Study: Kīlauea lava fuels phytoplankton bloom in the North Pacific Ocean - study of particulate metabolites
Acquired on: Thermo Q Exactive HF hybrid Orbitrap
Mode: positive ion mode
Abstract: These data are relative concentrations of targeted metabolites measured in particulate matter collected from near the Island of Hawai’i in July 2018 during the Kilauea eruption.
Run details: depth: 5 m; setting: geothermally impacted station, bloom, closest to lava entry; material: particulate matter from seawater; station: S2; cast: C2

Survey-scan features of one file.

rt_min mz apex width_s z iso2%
0.71 466.7395 3.9e5 2 - -
0.71 298.8796 3.8e5 3 - -
0.71 222.5902 3.3e5 6 - -
0.71 377.1456 8.5e5 3 - -
0.71 192.0242 8.4e5 3 - -
0.71 330.9029 7.7e5 2 - -
0.71 220.9344 6.1e5 2 - -
0.71 348.8251 4.9e5 4 - -
0.71 250.0508 4.3e5 4 - -
0.71 350.8219 3.7e5 4 - -
0.72 236.1492 6.7e5 3 - -
0.72 232.9078 6.1e5 3 - -
0.72 136.0469 5.4e5 2 - -
0.72 245.0784 5.3e5 4 - -
0.73 121.0320 4.6e5 3 - -
0.73 408.7807 4.6e5 3 - -
0.73 123.1147 8.6e5 2 - -
0.73 152.1412 6.8e5 1 - -
0.73 193.0529 4.2e5 2 - -
0.73 504.6307 2.8e5 2 - -
0.74 160.0968 5.6e5 3 - -
0.74 394.8182 4.6e5 8 - -
0.74 271.9188 4.1e5 6 - -
0.74 153.0393 3.6e5 11 - -
0.74 668.5221 3.5e5 2 - -
0.74 398.7337 3.3e5 5 - -
0.74 250.8398 3.2e5 5 - -
0.74 346.8884 3.2e5 9 - -
0.74 154.0361 2.7e5 5 - -
0.74 464.7238 2.7e5 2 - -
0.74 452.7767 2.3e5 2 - -
0.74 428.6739 2.3e5 6 - -
0.74 486.6322 2.3e5 5 - -
0.74 640.5370 2.2e5 3 - -
0.74 95.0495 6.9e5 2 - -
0.74 117.0549 6.0e5 3 - -
0.74 530.6111 5.4e5 4 - -
0.74 700.4927 4.4e5 3 - -
0.74 464.6640 4.1e5 4 - -
0.74 396.7366 4.0e5 5 - -
0.74 233.8717 3.9e5 7 - -
0.74 97.0765 3.9e5 3 - -
0.74 396.8153 3.9e5 8 - -
0.74 273.9160 3.7e5 6 - -
0.74 356.7349 3.6e5 4 - -
0.74 472.6524 3.6e5 5 - -
0.74 270.9643 3.5e5 10 - -
0.74 704.4870 3.5e5 4 - -
0.74 588.5694 3.2e5 5 - -
0.74 522.6226 3.1e5 4 - -
0.74 294.8850 3.0e5 4 - -
0.74 698.4953 2.6e5 2 - -
0.74 454.7739 2.4e5 2 - -
0.74 289.8334 2.4e5 6 - -
0.74 302.9167 2.4e5 7 - -
0.74 171.0433 2.1e5 6 - -
0.74 336.7807 2.0e5 2 - -
0.74 233.9682 1.9e5 7 - -
0.75 340.7935 8.9e5 9 - -
0.75 398.7521 7.8e5 8 - -
0.75 224.8762 7.6e5 11 - -
0.75 456.7108 6.5e5 7 - -
0.75 396.7551 5.9e5 10 - -
0.75 584.5754 5.9e5 5 - -
0.75 180.8944 5.5e5 11 - -
0.75 586.5724 5.3e5 5 - -
0.75 644.5314 4.6e5 4 - -
0.75 458.7077 4.5e5 7 - -
0.75 702.4897 4.2e5 4 - -
0.75 514.6694 4.1e5 6 - -
0.75 482.6384 4.0e5 5 - -
0.75 252.8009 3.6e5 7 - -
0.75 338.7780 3.6e5 5 - -
0.75 368.7186 3.4e5 5 - -
0.75 414.6936 3.4e5 5 - -
0.75 484.6355 3.4e5 6 - -
0.75 351.7443 3.3e5 5 - -
0.75 342.7904 3.3e5 7 - -
0.75 544.5907 3.1e5 4 - -
0.75 340.7751 3.1e5 3 - -
0.75 502.7040 2.9e5 6 - -
0.75 514.6507 2.9e5 3 - -
0.75 353.7414 2.8e5 5 - -
0.75 646.5282 2.7e5 4 - -
0.75 574.6252 2.7e5 6 - -
0.75 330.7463 2.7e5 5 - -
0.75 540.5964 2.6e5 4 - -
0.75 254.8338 2.6e5 6 - -
0.75 291.7885 2.6e5 4 - -
0.75 572.6282 2.6e5 6 - -
0.75 450.6652 2.6e5 2 - -
0.75 279.9009 2.5e5 7 - -
0.75 323.8430 2.3e5 6 - -
0.75 400.7308 2.1e5 2 - -
0.75 456.6920 2.0e5 3 - -
0.75 504.6210 1.9e5 2 - -
0.75 118.9915 1.8e5 6 - -
0.75 256.9840 6.3e5 10 - -
0.75 454.7138 4.3e5 6 - -
0.75 642.5343 3.9e5 5 - -
0.75 192.8453 3.8e5 7 - -
0.75 231.9708 3.7e5 9 - -
0.75 516.6663 3.6e5 6 - -
0.75 139.1427 3.4e5 3 - -
0.75 144.0786 3.0e5 3 - -
0.75 760.4483 2.4e5 3 - -
0.75 516.6478 2.4e5 3 - -
0.75 214.9426 2.1e5 8 - -
0.75 210.8558 2.0e5 7 - -
0.76 336.8595 6.2e5 10 - -
0.76 444.7452 4.1e5 7 - -
0.76 119.9877 4.1e5 8 - -
0.76 582.5783 4.0e5 4 - -
0.76 310.7600 4.0e5 7 - -
0.76 542.5936 4.0e5 5 - -
0.76 426.6770 3.7e5 6 - -
0.76 321.8458 3.7e5 5 - -
0.76 424.6800 3.6e5 6 - -
0.76 400.7491 3.6e5 7 - -
0.76 338.8567 3.0e5 9 - -
0.76 291.8304 2.8e5 5 - -
0.76 311.8170 2.8e5 7 - -
0.76 295.7827 2.6e5 4 - -
0.76 364.7247 2.6e5 5 - -
0.76 328.7492 2.6e5 7 - -
0.76 442.7481 2.3e5 7 - -
0.76 446.7423 2.2e5 6 - -
0.76 190.1074 2.2e5 2 - -
0.76 313.8142 2.1e5 7 - -
0.76 202.9593 1.7e5 2 - -
0.76 134.0812 7.9e5 3 - -
0.76 245.1132 7.7e5 3 - -
0.76 306.0992 6.5e5 2 - -
0.76 209.0842 5.1e5 3 - -
0.76 260.9356 4.4e5 8 - -
0.76 175.9131 2.8e5 8 - -
0.76 175.1077 2.5e5 3 - -
0.76 148.0274 1.8e5 9 - -
0.76 412.7141 1.8e5 2 - -
0.77 118.0352 8.6e5 21 - -
0.77 348.0704 4.7e5 2 - -
0.77 229.0426 3.7e5 2 - -
0.77 370.0525 3.7e5 2 - -
0.77 454.9782 3.5e5 2 - -
0.77 213.1233 2.6e5 2 - -
0.77 167.0678 2.0e5 2 - -
0.77 93.0219 1.8e5 3 - -
0.77 118.1229 8.5e5 2 - -
0.77 165.0677 4.9e5 11 - -
0.77 127.0730 4.6e5 2 - -
0.77 124.0372 3.4e5 13 - -
0.77 247.9484 2.5e5 10 - -
0.77 111.0920 2.4e5 6 - -
0.77 185.1149 2.2e5 11 - -
0.78 291.1050 4.5e5 3 - -
0.78 248.9525 3.0e5 7 - -
0.78 183.0364 2.1e5 7 - -
0.78 186.0276 2.1e5 6 - -
0.78 145.1082 2.0e5 1 - -
0.78 116.1073 2.0e5 35 - -
0.78 185.0309 1.6e5 4 - -
0.78 133.9681 1.5e5 7 - -
0.78 198.0106 1.3e5 6 - -
0.78 191.0540 2.8e5 5 - -
0.78 124.0871 2.1e5 6 - -
0.78 296.8117 1.9e5 7 - -
0.78 103.0507 1.7e5 7 - -
0.79 391.0325 2.5e5 3 - -
0.79 142.0862 2.4e5 3 - -
0.79 156.1019 2.3e5 3 - -
0.79 163.0116 2.1e5 6 - -
0.79 139.0521 3.3e5 2 - -
0.79 262.9327 3.1e5 9 - -
0.79 328.8278 2.8e5 8 - -
0.79 369.0507 2.3e5 3 - -
0.79 189.9591 1.7e5 138 - -
0.80 161.0631 8.9e5 4 - -
0.80 384.7893 2.7e5 8 - -
0.80 265.1314 2.3e5 2 - -
0.80 284.8318 1.8e5 5 - -
0.80 454.7741 1.7e5 4 - -
0.80 460.7048 1.2e5 2 - -
0.80 130.0500 4.6e5 3 - -
0.80 96.0449 3.3e5 3 - -
0.80 386.7864 3.1e5 7 - -
0.80 127.0755 2.2e5 67 - -
0.80 126.0915 2.2e5 2 - -
0.80 170.0466 1.6e5 6 - -
0.81 201.1234 7.4e5 2 - -
0.81 129.0524 4.5e5 4 - -
0.81 206.1388 3.8e5 5 - -
0.81 166.9163 3.8e5 10 - -
0.81 326.8307 3.5e5 7 - -
0.81 210.9134 1.6e5 6 - -
0.81 126.0414 1.2e5 12 - -
0.81 102.0918 7.4e5 28 - -
0.81 329.1344 2.1e5 2 - -
0.81 452.7771 1.6e5 3 - -
0.81 315.9436 1.2e5 8 - -
0.82 94.5467 7.0e5 11 - -
0.82 148.0427 4.2e5 5 - -
0.82 148.0968 3.2e5 5 - -
0.82 192.1595 2.4e5 2 - -
0.82 213.0360 2.3e5 4 - -
0.82 129.0911 1.9e5 15 - -
0.82 168.1019 1.7e5 3 - -
0.82 193.0838 1.1e5 3 - -
0.82 228.9240 7.6e5 11 - -
0.82 270.8692 4.1e5 9 - -
0.82 267.9176 2.6e5 22 - -
0.82 284.8497 2.4e5 9 - -
0.82 297.9329 1.8e5 7 - -
0.82 166.0533 1.8e5 3 - -
0.82 338.9596 1.2e5 3 - -
0.82 174.9946 1.2e5 4 - -
0.82 216.0945 1.0e5 11 - -
0.83 268.8720 7.7e5 10 - -
0.83 168.0880 5.1e5 2 - -
0.83 364.8106 2.0e5 5 - -
0.83 310.8625 1.3e5 3 - -
0.83 420.8322 1.3e5 3 - -
0.83 306.8518 3.1e5 7 - -
0.83 139.1118 1.7e5 38 - -
0.83 126.9898 1.3e5 185 - -
0.83 171.1379 1.2e5 40 - -
0.84 278.9009 6.8e5 11 - -
0.84 229.9581 4.7e5 18 - -
0.84 122.0603 3.7e5 10 - -
0.84 316.9777 2.2e5 9 - -
0.84 226.8909 2.1e5 8 - -
0.84 422.7692 1.2e5 4 - -
0.84 171.0992 1.2e5 12 - -
0.84 229.9248 1.1e5 3 - -
0.84 245.9357 2.6e5 35 - -
0.84 313.9105 2.0e5 6 - -
0.84 207.0686 1.8e5 2 - -
0.84 332.9551 1.2e5 4 - -
0.84 374.8209 1.1e5 3 - -
0.84 215.0891 1.0e5 1 - -
0.85 168.0961 7.4e5 2 - -
0.85 167.0928 2.4e5 2 - -
0.85 175.1190 1.2e5 4 - -
0.85 214.1549 1.1e5 2 - -
0.85 99.0558 3.8e5 36 - -
0.85 150.0775 2.6e5 2 - -
0.85 158.9810 1.0e5 2 - -
0.85 91.0280 1.0e5 2 - -
0.85 179.1043 8.6e4 3 - -
0.86 246.0973 4.4e5 3 - -
0.86 352.8447 2.2e5 6 - -
0.86 97.0653 1.8e5 102 - -
0.86 121.1014 7.2e4 38 - -
0.87 146.0924 3.4e5 2 - -
0.87 268.0791 1.4e5 2 - -
0.87 146.9613 7.3e4 3 - -
0.87 205.0893 4.5e5 2 - -
0.87 177.0579 2.0e5 2 - -
0.87 109.1016 1.8e5 59 - -
0.87 250.0798 1.4e5 1 - -
0.87 157.0859 1.4e5 22 - -
0.87 228.0978 1.1e5 1 - -
0.88 190.1438 6.7e5 2 - -
0.88 125.0790 4.9e5 2 - -
0.88 307.0833 4.0e5 1 - -
0.88 97.0844 2.2e5 1 - -
0.88 113.0601 2.0e5 43 - -
0.88 111.0808 1.7e5 37 - -
0.88 244.9016 1.6e5 5 - -
0.88 101.0036 1.5e5 1 - -
0.88 125.0599 1.5e5 61 - -
0.88 99.0809 1.4e5 16 - -
0.88 330.8629 1.3e5 4 - -
0.88 123.1170 1.1e5 29 - -
0.88 222.9197 1.1e5 17 - -
0.88 238.0674 1.0e5 4 - -
0.88 230.9218 9.5e4 3 - -
0.88 241.0294 7.8e4 3 - -
0.88 212.0741 5.9e5 66 - -
0.88 102.9707 4.8e5 152 - -
0.88 262.8880 3.1e5 26 - -
0.88 284.8699 3.1e5 16 - -
0.88 105.0037 2.8e5 3 - -
0.88 332.0756 2.5e5 1 - -
0.88 370.0526 2.0e5 1 - -
0.88 228.1343 1.6e5 1 - -
0.88 102.1282 1.4e5 3 - -
0.88 157.1224 1.2e5 33 - -
0.88 151.9375 8.6e4 2 - -
0.88 179.9812 8.4e4 25 - -
0.89 97.0765 6.1e5 1 - -
0.89 172.1332 4.4e5 2 - -
0.89 271.1289 3.7e5 1 - -
0.89 189.0756 3.7e5 2 - -
0.89 348.0705 3.1e5 1 - -
0.89 125.0963 2.6e5 39 - -
0.89 345.0459 2.3e5 1 - -
0.89 260.1970 2.0e5 2 - -
0.89 130.0864 1.8e5 3 - -
0.89 99.0445 1.5e5 47 - -
0.89 219.1339 1.5e5 1 - -
0.89 329.1345 7.5e5 2 1 -
0.89 101.1078 7.3e5 1 - -
0.89 182.0673 4.8e5 2 - -
0.89 158.1540 4.7e5 1 - -
0.89 140.1070 3.4e5 2 - -
0.89 182.1176 3.1e5 1 - -
0.89 184.1332 2.8e5 2 - -
0.89 285.0883 2.8e5 1 - -
0.89 210.1237 2.0e5 1 - -
0.90 317.1345 8.4e5 2 - -
0.90 194.1289 5.6e5 2 - -
0.90 137.0588 4.8e5 2 - -
0.90 229.1548 2.8e5 2 - -
0.90 213.1234 1.8e5 2 - -
0.90 228.9934 1.5e5 2 - -
0.90 220.9976 1.2e5 2 - -
0.90 140.0682 1.1e5 9 - -
0.90 270.9747 1.1e5 2 - -
0.90 306.9192 1.1e5 2 - -
0.90 388.8949 8.4e4 2 - -
0.90 114.0447 8.0e4 2 - -
0.90 232.0605 8.5e5 2 - -
0.90 209.0445 7.8e5 2 - -
0.90 202.1802 6.9e5 2 - -
0.90 191.0339 6.4e5 2 - -
0.90 244.0136 5.5e5 2 - -
0.90 246.9635 5.2e5 3 - -
0.90 308.9543 5.0e5 2 - -
0.90 303.1551 4.6e5 3 - -
0.90 221.0842 3.9e5 2 - -
0.90 214.0646 3.2e5 2 - -
0.90 330.9362 2.4e5 3 - -
0.90 267.0802 2.4e5 2 - -
0.90 246.0109 2.3e5 2 - -
0.90 286.9723 2.1e5 2 - -
0.90 224.9816 2.1e5 2 - -
0.90 311.0566 2.0e5 1 - -
0.90 248.9605 1.8e5 2 - -
0.90 108.0812 1.6e5 4 - -
0.90 218.1387 1.6e5 3 - -
0.90 260.9457 1.6e5 2 - -
0.90 354.9471 1.6e5 3 - -
0.90 259.9913 1.5e5 2 - -
0.90 282.9276 1.5e5 3 - -
0.90 304.9222 1.5e5 3 - -
0.90 180.0697 1.5e5 2 - -
0.90 119.0359 1.4e5 8 - -
0.90 185.0487 1.4e5 1 - -
0.90 262.9429 1.4e5 2 - -
0.90 231.0265 1.3e5 3 - -
0.90 327.9863 1.2e5 2 - -
0.90 284.9247 1.2e5 3 - -
0.90 157.0537 1.2e5 2 - -
0.90 208.0647 1.1e5 2 - -
0.90 116.0529 1.1e5 4 - -
0.90 222.0317 1.0e5 1 - -
0.90 321.9819 9.4e4 1 - -
0.90 326.9109 9.1e4 1 - -
0.90 140.5337 8.1e4 7 - -
0.90 284.0225 7.8e4 2 - -
0.91 162.9978 6.4e5 2 - -
0.91 184.9798 6.0e5 2 - -
0.91 288.1919 5.5e5 2 - -
0.91 223.0564 4.1e5 2 - -
0.91 247.1290 3.8e5 6 - -
0.91 200.0404 3.6e5 2 - -
0.91 182.0299 3.5e5 2 - -
0.91 243.0592 3.3e5 2 - -
0.91 198.0075 3.2e5 2 - -
0.91 228.0353 3.0e5 2 - -
0.91 306.0044 2.5e5 3 - -
0.91 205.0194 2.5e5 2 - -
0.91 179.0165 2.3e5 2 - -
0.91 222.1126 2.3e5 2 - -
0.91 233.1496 2.2e5 2 - -
0.91 187.0088 2.0e5 2 - -
0.91 220.0431 1.9e5 2 - -
0.91 242.9384 1.9e5 2 - -
0.91 304.9290 1.8e5 2 - -
0.91 250.6003 1.7e5 1 - -
0.91 254.0425 1.7e5 3 - -
0.91 125.5526 1.5e5 1 - -
0.91 239.9887 1.4e5 2 - -
0.91 246.1449 1.4e5 3 - -
0.91 180.5743 1.4e5 3 - -
0.91 304.9704 1.2e5 2 - -
0.91 376.9292 1.2e5 2 - -
0.91 234.0583 1.2e5 1 - -
0.91 127.1119 1.1e5 18 - -
0.91 111.0444 1.0e5 42 - -
0.91 120.0810 1.0e5 2 - -
0.91 265.9955 8.2e4 1 - -
0.91 190.0126 8.6e5 2 - -
0.91 325.0882 7.7e5 2 - -
0.91 153.0407 6.6e5 2 - -
0.91 168.1231 4.9e5 2 - -
0.91 135.0302 4.5e5 2 - -
0.91 197.1146 3.0e5 2 - -
0.91 110.0352 2.6e5 2 - -
0.91 236.0092 2.2e5 2 - -
